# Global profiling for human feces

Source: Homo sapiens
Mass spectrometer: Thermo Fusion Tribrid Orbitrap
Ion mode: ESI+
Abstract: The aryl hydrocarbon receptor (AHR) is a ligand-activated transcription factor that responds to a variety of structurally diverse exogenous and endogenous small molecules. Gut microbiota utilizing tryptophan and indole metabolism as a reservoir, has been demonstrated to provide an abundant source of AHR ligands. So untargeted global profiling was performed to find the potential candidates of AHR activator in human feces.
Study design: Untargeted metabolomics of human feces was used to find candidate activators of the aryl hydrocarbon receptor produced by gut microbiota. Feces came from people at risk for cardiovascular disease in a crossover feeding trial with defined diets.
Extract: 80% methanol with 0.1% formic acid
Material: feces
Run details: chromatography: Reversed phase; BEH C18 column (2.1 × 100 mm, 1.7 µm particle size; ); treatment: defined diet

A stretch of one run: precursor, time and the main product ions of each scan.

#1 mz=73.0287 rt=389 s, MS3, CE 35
73.028; 100.0

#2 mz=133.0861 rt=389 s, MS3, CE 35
113.524; 100.0

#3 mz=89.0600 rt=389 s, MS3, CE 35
68.498; 83.8
71.472; 100.0
73.064; 76.7
76.916; 66.0
77.038; 84.1
80.534; 71.5
85.447; 78.0
85.664; 69.2

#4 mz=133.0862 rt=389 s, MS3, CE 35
70.156; 17.7
70.840; 18.7
72.251; 18.8
74.551; 19.9
77.063; 17.1
77.434; 19.4
83.260; 17.9
88.708; 17.9
89.060; 100.0
89.452; 17.2
90.891; 17.1
91.940; 17.6
93.988; 19.2
94.846; 18.5
97.723; 21.2
100.022; 19.3
107.174; 18.3
114.719; 21.9
118.670; 18.8
124.321; 22.3
128.485; 19.8
130.729; 20.8

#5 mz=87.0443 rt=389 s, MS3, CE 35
53.548; 100.0
55.118; 71.6
56.100; 73.9
56.473; 72.1
57.873; 97.5
58.103; 70.5
58.411; 72.0
59.746; 94.2
62.064; 92.5
62.684; 70.7
66.189; 71.5
66.713; 74.7
67.470; 77.6
71.401; 72.9
71.571; 83.6
75.088; 69.3
75.964; 95.9
83.320; 74.8

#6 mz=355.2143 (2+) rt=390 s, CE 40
57.034; 11.0
73.029; 9.1
87.044; 12.3
89.060; 100.0
101.060; 10.8
133.086; 30.4
145.086; 8.0

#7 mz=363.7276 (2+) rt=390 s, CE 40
57.034; 9.3
73.029; 5.4
87.044; 12.6
89.060; 100.0
101.060; 11.2
133.086; 33.8
145.086; 8.0

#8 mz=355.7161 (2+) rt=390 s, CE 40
57.034; 10.7
73.029; 8.6
87.044; 13.5
89.060; 100.0
90.063; 6.2
101.060; 11.6
133.086; 31.6
145.086; 7.4

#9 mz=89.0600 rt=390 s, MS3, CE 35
57.513; 92.9
58.727; 85.9
63.940; 79.5
66.333; 84.4
66.651; 86.2
69.252; 100.0
79.145; 69.3
87.261; 85.6

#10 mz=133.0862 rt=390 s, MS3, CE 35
58.481; 77.0
61.535; 79.4
63.381; 78.5
68.417; 73.1
70.639; 77.6
71.420; 76.3
71.836; 80.0
72.521; 79.8
73.162; 77.7
78.059; 76.7
78.097; 95.6
84.286; 80.2
84.953; 85.7
86.478; 94.2
87.900; 91.2
93.128; 94.9
98.100; 100.0
101.130; 82.9
101.881; 66.3
105.134; 80.8
109.916; 86.1
112.186; 98.1
119.892; 83.2
123.900; 91.9

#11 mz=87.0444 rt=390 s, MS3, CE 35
55.383; 100.0
70.868; 92.2
83.748; 91.5

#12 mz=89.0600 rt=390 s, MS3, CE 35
60.072; 100.0
61.424; 92.8
62.057; 80.3
80.551; 71.9
